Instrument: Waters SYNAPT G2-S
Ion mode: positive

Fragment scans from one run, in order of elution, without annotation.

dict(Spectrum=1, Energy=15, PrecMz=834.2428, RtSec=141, peak_list=[(355.0682, 100), (356.0701, 58), (281.0506, 54), (221.0844, 50), (282.0518, 43), (207.0327, 39), (357.0653, 37), (283.0470, 34), (266.9975, 33), (341.0141, 26), (281.0451, 24), (358.0679, 22), (356.0628, 21), (834.2399, 17), (222.0835, 16), (282.0460, 16), (343.0114, 16), (326.9684, 15), (223.0819, 14), (147.0662, 14), (357.0720, 14), (342.0151, 12)])

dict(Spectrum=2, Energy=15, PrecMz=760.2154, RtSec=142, peak_list=[(281.0509, 100), (283.0491, 66), (341.0184, 51), (282.0487, 38), (282.0572, 27), (356.0708, 26), (207.0352, 26), (357.0660, 24), (147.0636, 23), (342.0197, 23), (221.0848, 23), (328.9625, 22), (222.0850, 21), (760.2155, 19), (431.0806, 18), (504.0966, 17), (343.0101, 16), (221.0803, 15), (266.9989, 14), (344.0097, 14), (416.0307, 13), (429.0851, 12)])

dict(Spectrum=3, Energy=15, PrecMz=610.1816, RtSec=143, peak_list=[(355.0699, 100), (266.9999, 75), (221.0840, 55), (281.0499, 46), (356.0698, 30), (147.0653, 25), (400.9823, 25), (266.9938, 19), (357.0672, 18), (415.0337, 18), (223.0821, 16), (357.0598, 15), (268.0018, 12), (222.0856, 12), (149.0449, 9), (326.9652, 9), (282.0543, 9), (250.9686, 8), (489.0482, 8), (358.0681, 6), (269.0005, 6), (402.9749, 5)])

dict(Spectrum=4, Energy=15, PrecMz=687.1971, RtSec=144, peak_list=[(343.0145, 100), (342.0121, 45), (342.0206, 39), (341.0199, 38), (344.0167, 36), (343.0076, 34), (430.0883, 30), (431.0893, 27), (429.0854, 26), (207.0334, 26), (268.9981, 26), (358.0640, 23), (283.0475, 21), (221.0859, 21), (402.9754, 19), (147.0668, 18), (268.0050, 17), (296.3546, 16), (357.0627, 16), (431.0806, 15), (282.0459, 15), (687.1979, 14)])

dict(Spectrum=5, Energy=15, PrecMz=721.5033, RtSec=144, peak_list=[(607.2162, 100), (137.0947, 57), (530.7368, 51), (116.0155, 48), (233.1491, 47), (112.8961, 46), (277.2077, 46), (721.5125, 45), (576.2039, 45), (176.8745, 41), (247.1083, 39), (449.3564, 38), (338.2669, 36), (161.1905, 34), (176.8796, 34), (496.2640, 33), (631.6882, 33), (305.8958, 32), (474.5508, 32), (636.6021, 32), (654.8301, 32), (423.4203, 30)])

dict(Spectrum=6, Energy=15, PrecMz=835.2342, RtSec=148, peak_list=[(355.0674, 100), (281.0493, 88), (357.0638, 47), (315.9701, 46), (357.0735, 46), (282.0503, 42), (356.0721, 39), (147.0653, 37), (356.0621, 37), (221.0849, 35), (283.0471, 31), (283.0414, 31), (268.9950, 31), (342.0141, 27), (222.0839, 24), (207.0307, 23), (266.9975, 23), (431.0793, 20), (341.0163, 20), (418.0381, 17), (358.0642, 17), (417.0308, 16)])

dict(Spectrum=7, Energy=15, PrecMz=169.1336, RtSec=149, peak_list=[(169.1331, 100), (140.0477, 74), (111.0584, 38), (136.0902, 34)])

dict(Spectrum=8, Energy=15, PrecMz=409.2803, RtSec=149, peak_list=[(409.2859, 100), (268.2670, 68), (353.1133, 62), (137.1317, 58), (112.8958, 55), (176.8786, 55), (254.1908, 52), (145.1006, 43), (397.1272, 41), (196.0881, 41), (310.3102, 38), (207.1157, 36), (394.2827, 36), (140.0046, 35), (317.3018, 35), (352.2971, 35), (162.8987, 32), (292.2023, 32), (223.1091, 30), (228.2241, 30), (147.1169, 29), (179.1434, 29)])

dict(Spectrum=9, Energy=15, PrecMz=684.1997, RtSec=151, peak_list=[(341.0164, 100), (221.0834, 34), (342.0187, 32), (207.0336, 31), (429.0826, 25), (343.0154, 21), (429.0928, 20), (355.0726, 20), (431.0875, 20), (355.0643, 20), (147.0655, 20), (400.9833, 19), (281.0487, 18), (430.0860, 17), (266.9953, 14), (324.9890, 13), (357.0657, 10), (267.0031, 10), (356.0684, 9), (208.0318, 8), (282.0521, 6), (482.9096, 6)])

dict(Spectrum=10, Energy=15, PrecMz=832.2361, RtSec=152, peak_list=[(355.0684, 100), (281.0497, 73), (221.0840, 46), (341.0149, 30), (207.0308, 23), (356.0655, 23), (266.9955, 21), (147.0655, 20), (282.0537, 17), (832.2295, 16), (357.0677, 11), (400.9799, 11), (267.0027, 11), (415.0328, 9), (356.0769, 9), (326.9630, 7), (265.0195, 7), (429.0838, 7), (416.0348, 7), (342.0184, 6), (401.9819, 6), (357.0574, 6)])

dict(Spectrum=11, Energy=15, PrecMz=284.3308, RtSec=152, peak_list=[(284.3310, 100), (240.2272, 5), (169.0622, 4), (171.1193, 4), (252.9485, 4), (178.9633, 4), (228.1140, 3), (227.1170, 3), (268.9825, 3), (148.0519, 3), (196.1082, 3), (212.8551, 3), (166.0689, 3), (184.1042, 3), (200.1240, 3), (154.0566, 3), (116.0578, 3), (241.1697, 3), (155.0322, 2), (250.2306, 2), (250.9709, 2), (180.1442, 2)])

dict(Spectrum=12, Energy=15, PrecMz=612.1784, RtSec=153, peak_list=[(115.9496, 100), (357.0648, 77), (356.0670, 73), (281.0487, 59), (266.9976, 52), (267.9950, 51), (355.0689, 50), (358.0703, 40), (221.0842, 39), (401.9869, 32), (268.9991, 32), (283.0486, 31), (357.0718, 26), (282.0485, 26), (222.0873, 24), (227.2000, 23), (250.9656, 23), (147.0654, 20), (267.0032, 19), (269.9972, 15), (375.8782, 13), (428.3142, 13)])

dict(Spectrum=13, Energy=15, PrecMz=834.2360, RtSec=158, peak_list=[(355.0686, 100), (221.0846, 87), (281.0522, 85), (282.0519, 64), (357.0642, 51), (356.0678, 49), (266.9958, 44), (341.0145, 32), (207.0309, 29), (358.0644, 29), (283.0473, 26), (147.0659, 22), (326.9625, 22), (356.0769, 17), (268.0005, 16), (285.0091, 16), (222.0821, 15), (268.9937, 15), (327.9688, 14), (429.0843, 14), (834.2421, 14), (223.0798, 13)])

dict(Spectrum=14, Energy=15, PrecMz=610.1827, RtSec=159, peak_list=[(355.0688, 100), (266.9981, 69), (221.0839, 65), (281.0515, 39), (356.0654, 23), (282.0509, 20), (356.0761, 18), (400.9843, 18), (207.0311, 16), (460.2153, 15), (147.0654, 15), (267.9980, 14), (357.0689, 14), (265.0194, 12), (250.9687, 11), (326.9655, 10), (268.9971, 8), (223.0854, 7), (285.0078, 7), (149.0467, 6), (384.9525, 6), (222.0909, 5)])

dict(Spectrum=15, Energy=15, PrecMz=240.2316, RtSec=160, peak_list=[(240.2309, 100), (152.0612, 43), (122.0634, 34), (150.0488, 30), (140.9694, 28), (122.0717, 27), (155.0920, 23), (161.0417, 22), (116.9344, 21), (117.0437, 21), (142.8717, 21), (150.0889, 21), (182.0969, 21), (192.8760, 21), (227.0786, 21), (132.8598, 21), (171.1182, 19), (105.0677, 18), (138.0563, 18), (158.9787, 17), (161.0001, 17), (169.0706, 17)])

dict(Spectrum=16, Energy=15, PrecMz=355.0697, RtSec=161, peak_list=[(266.9996, 100), (250.9704, 85), (339.1864, 33), (268.9739, 20), (112.8971, 16), (222.9395, 13), (285.0023, 13), (173.1053, 12), (267.1718, 12), (269.0004, 12), (316.9261, 11), (185.1150, 10), (178.9646, 10), (310.3156, 10), (315.1956, 9), (122.0622, 9), (230.1524, 8), (253.9539, 7), (324.9872, 7), (120.0822, 7), (248.9944, 7), (229.1597, 7)])

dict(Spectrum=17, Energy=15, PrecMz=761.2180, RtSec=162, peak_list=[(283.0490, 100), (281.0481, 87), (263.2751, 69), (284.0497, 33), (147.0665, 28), (221.0815, 26), (341.0169, 24), (282.0555, 24), (761.2198, 24), (343.0137, 23), (342.0199, 21), (222.0850, 21), (342.0124, 20), (282.0486, 19), (415.0374, 19), (223.0811, 16), (431.0776, 15), (184.0728, 14), (148.0634, 13), (284.0551, 13), (506.1048, 12), (344.0217, 12)])

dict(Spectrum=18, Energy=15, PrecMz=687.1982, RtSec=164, peak_list=[(343.0140, 100), (341.0154, 57), (431.0874, 53), (221.0833, 45), (207.0318, 42), (283.0482, 39), (147.0662, 37), (342.0184, 35), (430.0832, 27), (344.0160, 27), (266.9980, 26), (384.3457, 22), (358.0668, 21), (342.0288, 20), (429.0885, 20), (326.9834, 20), (355.0643, 18), (222.0866, 18), (267.9985, 17), (356.0656, 17), (432.0864, 17), (223.0819, 16)])

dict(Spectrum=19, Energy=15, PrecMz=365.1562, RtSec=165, peak_list=[(326.9699, 100), (324.3263, 85), (324.9869, 73), (365.1567, 60), (262.2126, 46), (326.9643, 43), (262.8809, 42), (107.0865, 41), (186.1157, 33), (307.2705, 33), (196.1218, 26), (213.1287, 25), (243.1390, 23), (350.1787, 23), (143.0309, 22), (345.9817, 22), (222.1431, 21), (294.9362, 21), (207.1819, 20), (252.9484, 20), (327.0778, 20), (202.0797, 19)])

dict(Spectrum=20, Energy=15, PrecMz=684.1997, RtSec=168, peak_list=[(341.0167, 100), (207.0326, 44), (429.0897, 38), (221.0848, 37), (355.0681, 37), (342.0194, 31), (147.0655, 29), (281.0515, 29), (266.9983, 28), (429.0795, 19), (684.2009, 19), (343.0143, 17), (400.9818, 16), (324.9873, 12), (431.0850, 11), (356.0708, 10), (430.0905, 10), (357.0682, 9), (222.0861, 7), (267.9951, 6), (149.0451, 6), (268.0039, 6)])

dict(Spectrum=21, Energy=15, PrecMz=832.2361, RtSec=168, peak_list=[(355.0685, 100), (281.0497, 98), (221.0830, 50), (266.9989, 41), (356.0701, 32), (207.0323, 28), (341.0135, 23), (282.0482, 21), (357.0663, 18), (147.0633, 18), (832.2465, 16), (415.0337, 15), (326.9635, 14), (400.9852, 14), (341.0205, 13), (283.0481, 9), (429.0884, 8), (342.0196, 8), (417.0375, 7), (223.0866, 7), (149.0428, 7), (416.0324, 5)])

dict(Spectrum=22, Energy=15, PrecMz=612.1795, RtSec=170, peak_list=[(281.0511, 100), (266.9967, 73), (357.0733, 67), (267.9990, 65), (355.0659, 65), (221.0820, 65), (357.0616, 57), (356.0723, 46), (283.0468, 40), (282.0541, 39), (222.0878, 35), (147.0663, 33), (223.0779, 31), (267.0032, 29), (112.8957, 27), (402.9856, 24), (268.9912, 24), (400.9868, 24), (208.0337, 24), (358.0692, 23), (402.9731, 21), (612.1884, 21)])

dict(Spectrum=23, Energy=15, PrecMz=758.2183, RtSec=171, peak_list=[(281.0503, 100), (341.0167, 47), (221.0844, 32), (147.0656, 24), (282.0506, 20), (326.9642, 19), (342.0168, 18), (415.0365, 16), (283.0487, 15), (429.0839, 15), (266.9981, 14), (758.2189, 14), (207.0320, 13), (503.1019, 12), (355.0736, 11), (343.0165, 9), (431.0834, 7), (355.0659, 6), (415.0286, 6), (283.0554, 5), (430.0864, 5), (416.0301, 5)])

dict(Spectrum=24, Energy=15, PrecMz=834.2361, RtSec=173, peak_list=[(355.0668, 100), (356.0680, 59), (283.0475, 56), (357.0631, 54), (281.0475, 54), (221.0825, 46), (282.0501, 43), (281.0538, 42), (207.0339, 39), (221.0892, 34), (222.0842, 31), (267.0010, 24), (356.0764, 21), (268.9999, 21), (267.9995, 20), (341.0168, 18), (358.0677, 17), (834.2249, 17), (147.0676, 17), (342.0204, 17), (430.0869, 17), (326.9691, 16)])

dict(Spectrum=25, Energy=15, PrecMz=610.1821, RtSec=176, peak_list=[(355.0712, 100), (266.9989, 89), (355.0642, 59), (281.0494, 53), (356.0669, 49), (147.0662, 42), (221.0827, 35), (357.0654, 32), (356.0744, 22), (282.0483, 21), (326.9662, 20), (267.9985, 18), (401.9878, 18), (221.0885, 16), (400.9845, 13), (222.0851, 13), (268.9982, 13), (402.9807, 12), (285.0111, 11), (149.0464, 10), (148.0684, 10), (281.0353, 10)])

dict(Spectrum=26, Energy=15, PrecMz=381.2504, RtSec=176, peak_list=[(240.2304, 100), (262.7829, 79), (170.1008, 76), (381.2502, 67), (294.7157, 52), (241.2340, 48), (160.9033, 42), (109.0635, 41), (341.0176, 38), (299.1776, 38), (171.1028, 38), (342.0237, 36), (259.1662, 34), (310.9691, 33), (354.0837, 33), (275.2047, 30), (111.0786, 29), (122.0814, 29), (129.0684, 27), (308.2979, 27), (363.2602, 26), (245.2287, 24)])

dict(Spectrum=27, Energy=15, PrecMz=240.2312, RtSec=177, peak_list=[(240.2327, 100), (228.1685, 39), (116.9329, 26), (188.1007, 26), (196.1247, 25), (212.1491, 24), (108.0565, 24), (212.1375, 23), (153.1220, 19), (165.0674, 19), (200.1436, 19), (162.0963, 17), (151.1120, 15), (182.1302, 15), (201.9740, 15), (145.1052, 14), (140.9701, 13), (146.0974, 12), (164.9880, 12), (205.1395, 12)])

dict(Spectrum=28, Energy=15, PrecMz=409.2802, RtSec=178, peak_list=[(136.1599, 100), (216.1287, 30), (150.0708, 29), (409.2861, 25), (161.1294, 21), (327.0808, 18), (171.1021, 16), (244.1660, 16), (315.1838, 16), (252.1806, 15), (119.0840, 14), (353.2372, 14), (147.1189, 14), (351.2846, 13), (228.2668, 13), (176.8742, 12), (351.2684, 11), (147.0786, 11), (327.0745, 10), (291.8902, 10), (310.3081, 10), (142.0734, 10)])

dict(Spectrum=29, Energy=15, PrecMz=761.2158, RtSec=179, peak_list=[(282.0512, 100), (283.0489, 82), (281.0512, 79), (147.0642, 65), (343.0163, 62), (342.0196, 60), (431.0851, 39), (357.0712, 38), (341.0115, 38), (147.0676, 33), (356.0683, 31), (149.0454, 30), (284.0462, 28), (417.0302, 27), (223.0814, 26), (328.9579, 26), (341.0216, 24), (222.0845, 24), (221.0821, 23), (355.0720, 23), (266.9999, 22), (208.0313, 21)])

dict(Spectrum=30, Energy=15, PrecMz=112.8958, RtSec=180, peak_list=[(110.6850, 100)])

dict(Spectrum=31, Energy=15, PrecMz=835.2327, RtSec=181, peak_list=[(357.0668, 100), (281.0487, 63), (355.0709, 54), (356.0728, 38), (283.0504, 37), (282.0530, 33), (356.0658, 30), (221.0802, 30), (221.0858, 26), (268.9938, 24), (835.2328, 23), (537.4865, 22), (266.9967, 21), (207.0322, 21), (355.0601, 20), (147.0647, 20), (416.0365, 17), (431.0869, 16), (270.9933, 15), (222.0836, 15), (564.5165, 14), (208.0376, 14)])

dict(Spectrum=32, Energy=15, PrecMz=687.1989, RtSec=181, peak_list=[(341.0159, 100), (343.0119, 93), (342.0189, 70), (431.0906, 68), (687.1968, 49), (430.0862, 48), (357.0645, 40), (222.0880, 39), (207.0334, 38), (147.0640, 35), (267.9974, 34), (355.0663, 31), (343.0219, 31), (344.0169, 26), (223.0779, 26), (221.0844, 23), (281.0517, 22), (678.9394, 22), (210.0273, 21), (341.0247, 20), (326.9807, 20), (356.0743, 20)])

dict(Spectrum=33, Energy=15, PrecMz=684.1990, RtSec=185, peak_list=[(341.0163, 100), (429.0864, 50), (355.0686, 47), (207.0329, 36), (342.0189, 34), (221.0849, 31), (266.9987, 27), (281.0506, 24), (147.0656, 23), (343.0182, 17), (429.0960, 15), (324.9869, 12), (431.0863, 12), (356.0713, 11), (222.0849, 10), (684.1933, 10), (430.0845, 9), (400.9853, 9), (401.9839, 8), (225.0404, 7), (359.0287, 7), (430.0978, 6)])

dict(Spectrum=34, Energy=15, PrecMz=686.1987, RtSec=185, peak_list=[(341.0151, 100), (342.0211, 65), (430.0876, 55), (343.0095, 49), (147.0643, 37), (343.0175, 36), (221.0856, 35), (356.0699, 35), (281.0496, 34), (267.9980, 32), (207.0315, 32), (355.0722, 31), (266.9999, 30), (208.0366, 28), (431.0793, 28), (357.0735, 28), (325.9869, 25), (268.9960, 23), (342.0088, 23), (282.0528, 23), (344.0115, 22), (223.0798, 20)])

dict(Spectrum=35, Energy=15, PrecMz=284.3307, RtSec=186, peak_list=[(284.3304, 100), (268.9731, 5), (133.0278, 5), (252.9529, 4), (227.1295, 4), (267.0041, 4), (250.9865, 4), (267.1490, 4), (128.1437, 4), (154.1109, 3), (142.0706, 3), (209.1115, 3), (123.0754, 3), (254.2777, 3), (269.9789, 3), (252.9634, 2), (156.0993, 2), (172.0762, 2), (230.0893, 2), (209.1273, 2), (224.1083, 2), (251.9690, 2)])

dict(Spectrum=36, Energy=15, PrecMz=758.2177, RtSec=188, peak_list=[(281.0503, 100), (341.0173, 48), (147.0657, 27), (282.0507, 26), (221.0828, 24), (326.9666, 20), (415.0326, 20), (207.0317, 19), (342.0148, 17), (283.0483, 15), (503.1008, 14), (266.9976, 14), (355.0695, 12), (222.0858, 12), (429.0818, 11), (429.0909, 11), (504.1067, 7), (148.0652, 6), (343.0107, 6), (356.0680, 6), (149.0467, 5), (324.9816, 4)])

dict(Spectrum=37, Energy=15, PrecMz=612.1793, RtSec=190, peak_list=[(355.0673, 100), (266.9994, 67), (268.9953, 55), (221.0867, 49), (281.0499, 40), (283.0507, 38), (282.0498, 33), (357.0639, 30), (252.9660, 26), (357.0711, 26), (401.9814, 25), (356.0665, 21), (283.0442, 18), (402.9862, 17), (149.0604, 16), (222.0807, 16), (223.0819, 15), (267.9973, 15), (148.0747, 15), (358.0686, 14), (416.0412, 13), (327.9603, 13)])

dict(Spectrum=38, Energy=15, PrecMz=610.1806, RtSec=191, peak_list=[(355.0694, 100), (266.9991, 88), (281.0504, 41), (221.0839, 41), (267.9984, 29), (147.0658, 28), (356.0736, 25), (400.9804, 21), (356.0660, 17), (282.0495, 17), (268.9955, 16), (402.9889, 10), (357.0640, 9), (610.1812, 8), (207.0338, 8), (415.0428, 6), (357.0715, 6), (265.0208, 6), (222.0816, 6), (410.1316, 6), (268.9811, 5), (326.9547, 5)])

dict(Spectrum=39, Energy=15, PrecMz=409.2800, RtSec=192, peak_list=[(147.1032, 100), (130.9517, 98), (269.2636, 94), (116.8923, 80), (233.0340, 79), (392.7783, 75), (159.0500, 71), (278.2477, 69), (175.1198, 64), (213.1866, 62), (350.1714, 58), (193.1671, 52), (303.7616, 50), (248.2014, 48), (392.2822, 48), (134.0952, 46), (332.1487, 46), (232.9025, 43), (101.0583, 40), (327.0880, 40), (112.8952, 37), (157.1016, 37)])

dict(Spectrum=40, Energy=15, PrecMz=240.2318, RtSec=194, peak_list=[(166.0763, 100), (199.1368, 96), (168.0696, 87), (131.1097, 78), (215.1434, 75), (158.0990, 67), (212.1391, 67), (222.1626, 64), (106.0642, 62), (227.0428, 62), (178.9695, 58), (209.0260, 58), (178.1227, 56), (141.0953, 55), (191.1070, 53), (158.9782, 51), (229.0007, 51), (136.1115, 51), (178.9649, 48), (118.0725, 47), (134.0491, 47), (159.1631, 42)])

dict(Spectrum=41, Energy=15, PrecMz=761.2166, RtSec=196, peak_list=[(281.0503, 100), (282.0526, 74), (283.0472, 61), (221.0833, 39), (147.0662, 28), (417.0328, 28), (343.0097, 25), (343.0196, 25), (341.0127, 24), (761.2205, 22), (505.1085, 21), (207.0329, 20), (341.0210, 20), (356.0724, 19), (342.0222, 18), (327.9638, 16), (328.9637, 14), (224.0818, 13), (602.9248, 13), (686.1763, 12), (355.0673, 12), (708.8503, 12)])

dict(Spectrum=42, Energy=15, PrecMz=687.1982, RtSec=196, peak_list=[(343.0111, 100), (343.0175, 81), (357.0665, 81), (431.0820, 69), (207.0300, 68), (223.0808, 60), (283.0498, 53), (342.0121, 51), (147.0668, 46), (687.2012, 42), (341.0246, 41), (341.0175, 39), (430.0826, 38), (281.0479, 34), (222.0826, 30), (432.0774, 30), (266.9998, 30), (341.0103, 30), (345.0111, 28), (209.0271, 26), (433.0821, 25), (327.9819, 25)])

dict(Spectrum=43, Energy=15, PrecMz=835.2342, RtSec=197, peak_list=[(149.0350, 100), (281.0526, 88), (355.0714, 84), (357.0645, 74), (221.0838, 46), (283.0487, 41), (223.0788, 38), (268.0001, 32), (357.0769, 29), (282.0469, 29), (266.9966, 28), (356.0673, 28), (342.0144, 27), (149.0628, 26), (282.0564, 26), (114.8940, 23), (358.0650, 22), (147.0646, 21), (835.2323, 20), (209.0285, 19), (150.0438, 16), (208.0286, 15)])

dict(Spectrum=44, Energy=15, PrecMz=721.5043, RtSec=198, peak_list=[(112.8955, 100), (153.0966, 74), (452.3385, 67), (518.6863, 57), (610.1498, 57), (451.3482, 55), (176.8714, 54), (282.2832, 52), (507.4320, 51), (620.0257, 49), (693.2401, 46), (679.3268, 43), (524.4354, 42), (704.5988, 42), (709.8862, 42), (409.2553, 40), (593.0574, 40), (143.1196, 39), (426.8408, 39), (691.5660, 37), (326.2680, 36), (452.4071, 36)])

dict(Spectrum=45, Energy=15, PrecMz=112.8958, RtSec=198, peak_list=[(110.0971, 100)])

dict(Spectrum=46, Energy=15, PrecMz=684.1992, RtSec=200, peak_list=[(341.0170, 100), (355.0699, 41), (429.0889, 40), (342.0171, 33), (221.0841, 32), (207.0310, 28), (266.9999, 27), (147.0642, 18), (343.0135, 14), (281.0515, 11), (431.0898, 10), (324.9846, 8), (430.0854, 8), (268.0004, 7), (356.0680, 7), (208.0324, 7), (222.0844, 7), (400.9791, 7), (343.0210, 6), (684.1907, 6), (401.9838, 6), (149.0446, 5)])

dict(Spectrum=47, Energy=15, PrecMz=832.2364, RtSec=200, peak_list=[(355.0678, 100), (281.0504, 88), (221.0838, 48), (341.0176, 41), (266.9990, 32), (356.0702, 31), (147.0656, 28), (207.0323, 18), (282.0536, 16), (357.0624, 15), (832.2312, 14), (356.0623, 13), (222.0848, 12), (400.9792, 11), (429.0851, 10), (149.0436, 8), (324.9885, 8), (503.1078, 7), (415.0294, 7), (327.9658, 7), (430.0906, 7), (283.0456, 7)])

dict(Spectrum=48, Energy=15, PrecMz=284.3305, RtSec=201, peak_list=[(284.3307, 100), (250.9684, 13), (224.1414, 7), (240.2299, 7), (112.8952, 6), (270.3055, 5), (223.9415, 5), (268.9966, 4), (192.9809, 4), (229.1117, 4), (121.0285, 4), (231.1250, 4), (225.1532, 4), (156.0567, 3), (142.0611, 3), (130.0658, 3), (267.9976, 3), (133.0706, 3), (187.1459, 3), (227.1186, 3), (224.9147, 3), (218.1878, 3)])

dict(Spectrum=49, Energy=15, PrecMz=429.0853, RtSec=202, peak_list=[(311.2943, 100), (147.0674, 23), (324.9853, 20), (311.2853, 17), (312.2957, 16), (325.3318, 15), (343.0161, 14), (341.0177, 13), (342.0117, 12), (123.1149, 11), (298.1419, 11), (149.0438, 10), (326.9829, 9), (178.0969, 9), (251.1720, 9), (349.2878, 8), (239.1408, 8), (160.9023, 8), (357.9162, 8), (168.0490, 8), (343.0386, 7), (369.1823, 7)])

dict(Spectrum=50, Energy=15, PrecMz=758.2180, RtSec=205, peak_list=[(281.0498, 100), (341.0161, 62), (282.0497, 39), (221.0842, 36), (147.0657, 28), (283.0481, 26), (207.0309, 26), (355.0681, 23), (415.0339, 23), (326.9666, 19), (758.2158, 16), (266.9982, 16), (342.0177, 16), (504.1061, 14), (429.0899, 14), (503.1022, 12), (430.0880, 11), (416.0329, 10), (149.0455, 9), (326.9573, 8), (324.9857, 8), (208.0305, 7)])

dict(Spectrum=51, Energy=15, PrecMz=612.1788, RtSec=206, peak_list=[(281.0491, 100), (356.0648, 98), (283.0472, 95), (357.0653, 81), (267.9989, 77), (267.0014, 56), (282.0510, 53), (221.0840, 52), (266.9936, 48), (355.0697, 46), (401.9851, 38), (147.0688, 37), (400.9813, 30), (222.0848, 28), (149.0452, 26), (268.9947, 26), (402.9829, 23), (327.9666, 23), (358.0678, 21), (255.2314, 20), (403.9785, 20), (356.0751, 20)])

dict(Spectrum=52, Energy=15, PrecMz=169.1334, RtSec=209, peak_list=[(131.0925, 100), (127.0567, 11), (109.0759, 10), (128.1239, 7), (154.0695, 5), (131.1392, 4), (111.0553, 4), (169.1340, 3)])

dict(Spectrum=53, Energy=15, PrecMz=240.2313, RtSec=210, peak_list=[(181.1676, 100), (140.9654, 71), (201.0620, 60), (240.2337, 59), (109.0973, 56), (140.0779, 49), (111.0900, 44), (113.0717, 43), (182.0999, 40), (126.0933, 38), (129.0980, 36), (193.1702, 32), (214.0934, 30), (180.0838, 29), (181.8557, 29), (194.1586, 29), (169.0996, 25), (215.1305, 25), (112.0841, 24), (129.8809, 24), (174.1880, 24), (198.0408, 22)])

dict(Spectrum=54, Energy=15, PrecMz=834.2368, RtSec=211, peak_list=[(355.0699, 100), (281.0502, 80), (221.0840, 76), (357.0660, 65), (356.0685, 62), (282.0521, 42), (266.9969, 37), (283.0476, 34), (834.2246, 33), (341.0147, 32), (268.0025, 29), (207.0335, 29), (343.0164, 23), (147.0650, 19), (342.0186, 18), (417.0275, 18), (283.0536, 16), (284.0479, 16), (136.1037, 15), (223.0807, 15), (328.9646, 15), (341.0242, 13)])

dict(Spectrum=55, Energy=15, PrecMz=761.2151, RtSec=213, peak_list=[(281.0518, 100), (282.0499, 73), (341.0161, 52), (283.0533, 46), (343.0159, 44), (222.0836, 44), (207.0320, 41), (327.9611, 30), (415.0337, 29), (284.0473, 26), (221.0850, 25), (283.0445, 24), (431.0854, 22), (429.0885, 20), (329.9675, 18), (358.0668, 18), (506.1059, 18), (761.2266, 17), (326.9653, 16), (328.9658, 16), (147.0632, 15), (342.0144, 15)])

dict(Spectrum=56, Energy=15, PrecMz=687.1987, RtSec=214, peak_list=[(221.0842, 100), (343.0142, 86), (222.0858, 71), (357.0644, 70), (431.0853, 68), (342.0154, 67), (341.0146, 59), (344.0127, 57), (283.0478, 49), (223.0794, 42), (266.9942, 36), (432.0800, 28), (269.0000, 26), (269.9972, 26), (343.0229, 21), (147.0650, 19), (176.8752, 19), (281.0436, 18), (355.0713, 18), (430.0859, 18), (268.9899, 17), (125.0924, 16)])

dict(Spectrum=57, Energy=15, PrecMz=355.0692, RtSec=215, peak_list=[(266.9975, 100), (222.9353, 51), (268.0026, 40), (251.9656, 35), (178.9659, 35), (156.0782, 29), (340.1870, 29), (341.0134, 29), (112.8972, 28), (250.9706, 26), (222.9293, 26), (218.0528, 25), (312.9450, 25), (133.0994, 23), (296.2944, 21), (144.9274, 21), (217.0910, 21), (173.1301, 20), (187.1457, 19), (209.0609, 19), (196.0513, 17), (242.1198, 17)])

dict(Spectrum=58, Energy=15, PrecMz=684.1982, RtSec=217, peak_list=[(341.0176, 100), (429.0858, 56), (221.0835, 49), (207.0329, 40), (266.9982, 35), (355.0698, 34), (342.0150, 34), (147.0663, 31), (343.0135, 25), (281.0513, 24), (356.0711, 19), (400.9823, 18), (324.9850, 18), (430.0849, 12), (431.0923, 10), (431.0832, 9), (281.0449, 9), (208.0330, 8), (223.0795, 8), (222.0844, 8), (267.9974, 6), (401.9797, 6)])

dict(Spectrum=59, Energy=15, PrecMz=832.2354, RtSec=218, peak_list=[(355.0692, 100), (281.0504, 79), (221.0834, 50), (267.0003, 35), (341.0184, 28), (356.0691, 25), (832.2310, 19), (207.0334, 19), (342.0153, 16), (357.0664, 16), (147.0648, 15), (415.0363, 11), (282.0479, 11), (429.0836, 10), (148.0657, 8), (503.1023, 8), (400.9858, 7), (282.0544, 7), (222.0821, 7), (267.9979, 6), (265.0205, 6), (326.9681, 6)])

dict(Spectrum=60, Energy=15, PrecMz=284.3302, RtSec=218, peak_list=[(284.3309, 100), (266.9989, 8), (133.0849, 5), (230.1650, 4), (147.0526, 4), (244.1425, 3), (190.0540, 3), (224.9343, 2), (119.0486, 2), (201.1391, 2), (225.0106, 2), (105.8573, 2), (153.0647, 2), (171.0142, 2), (178.0706, 2), (206.9986, 2), (180.9607, 2), (255.0381, 2), (251.7255, 2), (252.9861, 2), (100.0383, 2), (240.2325, 2)])

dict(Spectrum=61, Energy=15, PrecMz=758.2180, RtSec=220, peak_list=[(281.0493, 100), (341.0170, 46), (221.0837, 30), (147.0653, 24), (282.0504, 24), (355.0691, 19), (429.0857, 17), (326.9646, 17), (207.0303, 16), (266.9984, 13), (503.1050, 13), (415.0324, 12), (758.2290, 11), (283.0466, 9), (324.9848, 7), (343.0133, 7), (416.0337, 7), (207.0361, 7), (430.0881, 6), (327.9643, 6), (342.0146, 6), (148.0674, 5)])

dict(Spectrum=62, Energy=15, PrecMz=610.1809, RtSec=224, peak_list=[(355.0678, 100), (266.9959, 52), (281.0480, 46), (221.0841, 41), (356.0676, 30), (267.0034, 29), (400.9826, 28), (357.0656, 27), (267.9976, 19), (222.0853, 15), (282.0513, 10), (357.0762, 9), (147.0674, 9), (341.0179, 9), (326.9615, 8), (489.0574, 8), (327.9637, 8), (283.0434, 7), (281.0581, 7), (402.9785, 6), (283.2586, 6), (268.9939, 6)])

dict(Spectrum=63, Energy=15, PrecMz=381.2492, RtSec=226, peak_list=[(240.2267, 100), (110.0983, 98), (341.0212, 85), (351.1261, 69), (324.9783, 60), (240.2330, 52), (123.0429, 50), (265.0147, 50), (280.2689, 47), (321.1442, 44), (199.2313, 42), (141.0728, 41), (345.1376, 39), (381.2513, 38), (198.0807, 38), (267.0680, 38), (271.1180, 38), (160.8992, 37), (178.1143, 35), (243.2409, 35), (325.2461, 35), (215.1462, 34)])
